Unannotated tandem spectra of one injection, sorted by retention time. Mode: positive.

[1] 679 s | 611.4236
BEGIN PEAKS
mass=255.232 rel_int=578
mass=256.236 rel_int=145
mass=281.247 rel_int=101
mass=283.263 rel_int=329
mass=284.265 rel_int=144
mass=309.280 rel_int=176
mass=310.281 rel_int=154
mass=608.563 rel_int=91
mass=609.560 rel_int=85
mass=611.424 rel_int=999
END PEAKS

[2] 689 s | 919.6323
BEGIN PEAKS
mass=789.992 rel_int=109
mass=919.632 rel_int=999
END PEAKS

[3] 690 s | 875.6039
BEGIN PEAKS
mass=227.201 rel_int=51
mass=875.604 rel_int=999
END PEAKS

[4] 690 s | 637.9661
BEGIN PEAKS
mass=255.232 rel_int=820
mass=281.247 rel_int=530
mass=282.250 rel_int=324
mass=283.262 rel_int=999
mass=284.266 rel_int=361
mass=307.263 rel_int=316
mass=309.281 rel_int=724
mass=310.285 rel_int=207
mass=634.578 rel_int=393
mass=635.576 rel_int=254
END PEAKS

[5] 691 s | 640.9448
BEGIN PEAKS
mass=255.230 rel_int=155
mass=281.248 rel_int=144
mass=282.250 rel_int=63
mass=283.262 rel_int=105
mass=309.280 rel_int=112
mass=311.290 rel_int=50
mass=640.943 rel_int=999
END PEAKS

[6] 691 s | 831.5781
BEGIN PEAKS
mass=831.579 rel_int=999
END PEAKS

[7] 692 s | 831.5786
BEGIN PEAKS
mass=227.200 rel_int=38
mass=831.578 rel_int=999
END PEAKS

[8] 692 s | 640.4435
BEGIN PEAKS
mass=173.152 rel_int=63
mass=255.232 rel_int=132
mass=281.250 rel_int=80
mass=283.263 rel_int=154
mass=309.279 rel_int=65
mass=638.568 rel_int=85
mass=640.443 rel_int=999
END PEAKS

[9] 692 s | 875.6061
BEGIN PEAKS
mass=227.198 rel_int=50
mass=228.204 rel_int=40
mass=875.603 rel_int=999
END PEAKS

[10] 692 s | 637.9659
BEGIN PEAKS
mass=173.153 rel_int=433
mass=255.231 rel_int=390
mass=281.248 rel_int=618
mass=282.251 rel_int=194
mass=283.263 rel_int=999
mass=284.264 rel_int=393
mass=307.259 rel_int=352
mass=308.265 rel_int=160
mass=309.278 rel_int=430
mass=634.575 rel_int=135
END PEAKS

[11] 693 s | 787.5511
BEGIN PEAKS
mass=184.073 rel_int=117
mass=227.201 rel_int=60
mass=787.553 rel_int=999
END PEAKS

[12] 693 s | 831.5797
BEGIN PEAKS
mass=227.202 rel_int=17
mass=228.207 rel_int=24
mass=831.579 rel_int=999
END PEAKS

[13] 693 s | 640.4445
BEGIN PEAKS
mass=173.155 rel_int=50
mass=255.233 rel_int=127
mass=269.248 rel_int=59
mass=281.250 rel_int=60
mass=283.265 rel_int=471
mass=284.266 rel_int=91
mass=309.279 rel_int=66
mass=311.296 rel_int=73
mass=638.571 rel_int=67
mass=640.443 rel_int=999
END PEAKS

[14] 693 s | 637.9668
BEGIN PEAKS
mass=173.153 rel_int=137
mass=255.232 rel_int=177
mass=269.251 rel_int=80
mass=281.248 rel_int=198
mass=283.264 rel_int=999
mass=284.268 rel_int=162
mass=307.264 rel_int=80
mass=309.279 rel_int=113
mass=311.297 rel_int=90
mass=634.575 rel_int=77
END PEAKS

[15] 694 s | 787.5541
BEGIN PEAKS
mass=184.076 rel_int=63
mass=227.205 rel_int=28
mass=787.555 rel_int=999
END PEAKS

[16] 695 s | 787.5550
BEGIN PEAKS
mass=184.075 rel_int=33
mass=227.200 rel_int=22
mass=228.202 rel_int=25
mass=787.554 rel_int=999
END PEAKS

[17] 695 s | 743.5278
BEGIN PEAKS
mass=215.130 rel_int=58
mass=311.294 rel_int=144
mass=743.527 rel_int=999
END PEAKS

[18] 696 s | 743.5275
BEGIN PEAKS
mass=199.134 rel_int=25
mass=260.150 rel_int=18
mass=311.295 rel_int=18
mass=743.527 rel_int=999
END PEAKS

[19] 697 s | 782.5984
BEGIN PEAKS
mass=133.085 rel_int=109
mass=177.113 rel_int=52
mass=184.076 rel_int=340
mass=199.169 rel_int=168
mass=227.200 rel_int=999
mass=228.204 rel_int=169
mass=229.208 rel_int=62
mass=255.232 rel_int=94
mass=283.264 rel_int=75
mass=640.585 rel_int=65
END PEAKS

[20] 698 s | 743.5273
BEGIN PEAKS
mass=228.204 rel_int=10
mass=311.294 rel_int=18
mass=743.527 rel_int=999
END PEAKS

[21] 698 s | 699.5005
BEGIN PEAKS
mass=311.296 rel_int=37
mass=699.501 rel_int=999
END PEAKS

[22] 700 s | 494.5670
BEGIN PEAKS
mass=270.314 rel_int=55
mass=494.567 rel_int=999
END PEAKS

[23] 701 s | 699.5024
BEGIN PEAKS
mass=228.203 rel_int=10
mass=699.502 rel_int=999
END PEAKS

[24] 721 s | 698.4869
BEGIN PEAKS
mass=173.155 rel_int=45
mass=310.283 rel_int=48
mass=698.485 rel_int=999
END PEAKS

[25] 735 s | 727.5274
BEGIN PEAKS
mass=727.527 rel_int=999
mass=728.009 rel_int=311
END PEAKS

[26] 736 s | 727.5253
BEGIN PEAKS
mass=173.155 rel_int=33
mass=185.137 rel_int=30
mass=727.525 rel_int=999
END PEAKS

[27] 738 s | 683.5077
BEGIN PEAKS
mass=283.265 rel_int=94
mass=309.278 rel_int=105
mass=681.010 rel_int=54
mass=681.628 rel_int=68
mass=683.508 rel_int=999
END PEAKS

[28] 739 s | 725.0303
BEGIN PEAKS
mass=115.113 rel_int=509
mass=117.088 rel_int=408
mass=173.154 rel_int=999
mass=214.157 rel_int=438
mass=255.235 rel_int=465
mass=543.380 rel_int=309
END PEAKS

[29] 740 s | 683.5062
BEGIN PEAKS
mass=283.264 rel_int=120
mass=284.265 rel_int=36
mass=309.280 rel_int=120
mass=680.620 rel_int=79
mass=681.626 rel_int=35
mass=683.507 rel_int=999
END PEAKS

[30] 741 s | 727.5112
BEGIN PEAKS
mass=173.153 rel_int=72
mass=727.511 rel_int=999
END PEAKS

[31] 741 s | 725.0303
BEGIN PEAKS
mass=173.155 rel_int=999
mass=185.135 rel_int=405
END PEAKS

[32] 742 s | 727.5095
BEGIN PEAKS
mass=173.154 rel_int=90
mass=725.526 rel_int=59
mass=727.510 rel_int=999
END PEAKS

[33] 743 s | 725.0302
BEGIN PEAKS
mass=173.152 rel_int=999
mass=289.241 rel_int=558
END PEAKS

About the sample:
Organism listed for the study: Homo sapiens
MS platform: maXis
Preparation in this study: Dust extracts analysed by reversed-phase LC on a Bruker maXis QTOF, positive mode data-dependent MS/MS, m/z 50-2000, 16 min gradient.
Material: child mattress dust
Health: no asthma
Title: Mattress Dust
